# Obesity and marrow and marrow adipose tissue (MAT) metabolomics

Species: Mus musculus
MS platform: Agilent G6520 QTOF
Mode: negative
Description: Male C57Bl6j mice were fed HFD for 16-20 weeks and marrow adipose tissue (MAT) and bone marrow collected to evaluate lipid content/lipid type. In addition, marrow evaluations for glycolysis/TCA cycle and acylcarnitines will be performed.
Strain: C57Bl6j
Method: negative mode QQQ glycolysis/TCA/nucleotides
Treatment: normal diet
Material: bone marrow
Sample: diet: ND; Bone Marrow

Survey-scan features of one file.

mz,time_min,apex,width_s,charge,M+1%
210.933,17.54,1.6e3,26,-,-
633.089,17.54,1.4e3,8,-,-
204.916,17.54,1.1e3,17,-,-
279.235,17.56,1.2e3,67,-,-
274.052,17.56,1.1e3,20,-,-
503.277,17.58,1.5e3,26,1,44
332.131,17.58,1.2e3,9,-,-
345.092,17.58,1.1e3,18,-,-
463.269,17.58,1.1e3,22,-,-
640.072,17.59,3.6e3,9,1,31
295.095,17.59,2.7e3,20,-,-
918.835,17.59,2.3e3,18,-,-
449.591,17.59,1.8e3,8,2,45
470.258,17.59,1.3e3,20,-,-
247.043,17.61,3.2e3,22,-,-
199.003,17.61,2.3e3,5,-,-
154.947,17.61,2.0e3,50,-,-
166.976,17.61,1.7e3,7,-,-
359.121,17.64,2.0e3,7,-,-
200.057,17.64,1.6e3,7,-,-
472.254,17.64,1.1e3,18,-,-
634.075,17.64,1.1e3,7,-,-
96.969,17.66,2.3e3,14,-,-
138.981,17.66,1.3e3,8,-,-
284.270,17.66,1.2e3,21,-,-
488.284,17.68,1.2e3,25,-,-
457.074,17.68,1.1e3,9,-,-
438.077,17.69,1.9e3,11,1,27
395.087,17.69,1.5e3,11,1,29
286.969,17.69,1.3e3,7,-,-
501.268,17.69,1.0e3,25,-,-
160.843,17.71,1.5e3,45,-,-
515.287,17.71,1.0e3,22,-,-
664.121,17.73,3.0e3,10,1,31
231.027,17.73,1.2e3,5,-,-
162.840,17.74,1.7e3,33,-,-
173.006,17.74,1.7e3,30,-,-
313.049,17.74,1.4e3,10,-,-
364.892,17.74,1.2e3,7,-,-
232.926,17.76,4.9e3,20,1,19
286.914,17.76,3.0e3,23,-,-
244.940,17.76,2.1e3,10,-,-
192.990,17.76,1.4e3,11,-,-
228.966,17.78,3.0e3,7,-,-
322.052,17.78,2.1e3,8,-,-
380.982,17.78,1.6e3,7,-,-
307.082,17.78,1.4e3,42,-,-
230.965,17.78,1.1e3,9,-,-
246.937,17.78,1.1e3,8,-,-
438.573,17.78,1.1e3,14,-,-
365.000,17.78,1.1e3,11,-,-
455.089,17.79,1.8e3,7,-,-
344.031,17.79,1.1e3,18,-,-
290.957,17.81,3.6e3,9,-,-
365.006,17.81,1.1e3,9,-,-
343.023,17.83,4.9e3,8,-,-
273.039,17.83,4.6e3,13,-,-
306.932,17.83,3.5e3,8,-,-
554.117,17.83,2.3e3,6,-,-
493.065,17.83,1.9e3,8,-,-
504.080,17.83,1.5e3,6,-,-
399.028,17.83,1.5e3,12,-,-
291.085,17.84,4.2e3,7,-,-
212.964,17.84,2.5e3,10,-,-
249.977,17.84,1.4e3,64,-,-
437.072,17.84,1.2e3,12,-,-
431.037,17.84,1.1e3,12,-,-
268.976,17.86,2.9e3,9,-,-
398.019,17.86,2.7e3,10,-,-
371.006,17.86,1.4e3,9,-,-
319.043,17.86,1.1e3,7,-,-
480.070,17.88,3.5e3,8,1,17
455.085,17.88,2.1e3,20,-,-
389.051,17.88,2.0e3,9,-,-
340.995,17.88,1.4e3,12,-,-
348.904,17.88,1.3e3,11,-,-
435.977,17.88,1.2e3,8,-,-
136.916,17.88,1.1e3,10,-,-
332.959,17.88,1.1e3,6,-,-
363.009,17.89,3.4e3,10,-,-
387.000,17.89,3.1e3,9,-,-
419.019,17.89,2.9e3,8,-,-
276.850,17.89,1.1e3,9,-,-
364.938,17.91,2.1e3,7,-,-
404.045,17.91,1.6e3,13,-,-
254.908,17.91,1.4e3,9,-,-
326.979,17.93,4.5e3,7,-,-
387.004,17.93,2.7e3,8,-,-
348.957,17.93,2.1e3,9,-,-
330.896,17.93,1.7e3,7,-,-
286.969,17.93,1.2e3,11,-,-
194.928,17.94,3.8e3,8,-,-
352.837,17.94,1.5e3,9,-,-
234.885,17.94,1.5e3,11,-,-
368.810,17.94,1.4e3,7,-,-
218.910,17.94,1.0e3,11,-,-
156.924,17.96,1.3e3,12,-,-
394.949,17.98,3.5e3,11,-,-
514.897,17.98,1.3e3,7,-,-
378.972,17.99,3.7e3,11,-,-
